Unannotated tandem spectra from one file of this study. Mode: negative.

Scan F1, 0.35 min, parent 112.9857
Dominant (>50%): [44.9982]
Minor (4-15%): [41.9986 112.9860]

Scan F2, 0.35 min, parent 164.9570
Dominant (>50%): [96.9696]
Major (15-50%): [78.9590 96.9603]
Trace (<4%): [136.9399]

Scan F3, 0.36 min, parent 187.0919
Dominant (>50%): [187.0919]
Major (15-50%): [132.0303]
Trace (<4%): [128.0353]

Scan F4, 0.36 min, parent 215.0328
Dominant (>50%): [215.0326]
Major (15-50%): [78.9590 94.9250 202.0788]

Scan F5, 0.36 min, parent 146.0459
Dominant (>50%): [146.0459]

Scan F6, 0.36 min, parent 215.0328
Dominant (>50%): [187.0919]
Major (15-50%): [132.0303 215.0328]
Minor (4-15%): [186.0886]
Trace (<4%): [128.0354 133.0336 135.0299]

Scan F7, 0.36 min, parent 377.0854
Dominant (>50%): [377.0854]
Major (15-50%): [146.0459]
Trace (<4%): [147.0492]

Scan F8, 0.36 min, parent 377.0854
Dominant (>50%): [377.0859]
Trace (<4%): [202.0788 341.1086]

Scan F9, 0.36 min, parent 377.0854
Dominant (>50%): [377.0858]
Minor (4-15%): [202.0788 341.1096]

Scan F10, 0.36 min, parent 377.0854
Dominant (>50%): [377.0857]
Minor (4-15%): [202.0788]
Trace (<4%): [203.0821 341.1083]

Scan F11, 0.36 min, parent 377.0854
Dominant (>50%): [377.0854]
Major (15-50%): [202.0788]

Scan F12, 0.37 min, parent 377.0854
Dominant (>50%): [202.0788 377.0860]

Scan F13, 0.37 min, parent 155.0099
Dominant (>50%): [111.0201]
Major (15-50%): [155.0105]

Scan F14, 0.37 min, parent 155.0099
Dominant (>50%): [111.0200]
Minor (4-15%): [155.0108]

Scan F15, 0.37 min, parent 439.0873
Dominant (>50%): [96.9695]
Major (15-50%): [96.9603 439.0851]
Minor (4-15%): [78.9590 202.0788]

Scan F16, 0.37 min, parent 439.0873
Dominant (>50%): [96.9602 96.9696]
Major (15-50%): [439.0852]
Minor (4-15%): [78.9590 202.0788]

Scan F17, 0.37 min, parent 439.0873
Dominant (>50%): [96.9603 96.9697]
Major (15-50%): [439.0854]
Minor (4-15%): [78.9591 202.0788]

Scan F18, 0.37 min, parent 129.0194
Dominant (>50%): [85.0295]
Major (15-50%): [129.0194]

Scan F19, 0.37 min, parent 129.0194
Dominant (>50%): [85.0295]
Major (15-50%): [129.0193]

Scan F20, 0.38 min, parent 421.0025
Dominant (>50%): [191.0198]
Minor (4-15%): [111.0089 192.0230 405.0286]
Trace (<4%): [173.0092 202.0788]

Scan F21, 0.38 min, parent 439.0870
Dominant (>50%): [96.9697]
Major (15-50%): [96.9603 439.0854]
Minor (4-15%): [78.9590 202.0788]

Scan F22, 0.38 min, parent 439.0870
Dominant (>50%): [96.9602 96.9696]
Major (15-50%): [439.0851]
Minor (4-15%): [78.9590 202.0788]

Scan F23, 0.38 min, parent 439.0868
Dominant (>50%): [439.0869]
Major (15-50%): [155.0099]

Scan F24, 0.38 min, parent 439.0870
Dominant (>50%): [96.9697]
Major (15-50%): [78.9590 96.9603]
Minor (4-15%): [202.0788]

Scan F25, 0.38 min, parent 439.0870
Dominant (>50%): [96.9604 96.9698]
Major (15-50%): [78.9590]
Minor (4-15%): [202.0788]

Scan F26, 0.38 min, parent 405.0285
Dominant (>50%): [405.0286]

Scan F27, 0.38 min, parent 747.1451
Dominant (>50%): [191.0199]
Minor (4-15%): [111.0089 173.0092 192.0231]

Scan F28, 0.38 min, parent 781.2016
Dominant (>50%): [96.9696 439.0853]
Minor (4-15%): [96.9603 202.0788]

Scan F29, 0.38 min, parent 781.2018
Dominant (>50%): [96.9696]
Major (15-50%): [96.9604 202.0788 439.0857]

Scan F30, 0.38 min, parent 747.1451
Dominant (>50%): [111.0088 191.0196 202.0788]
Major (15-50%): [87.0088 405.0265]
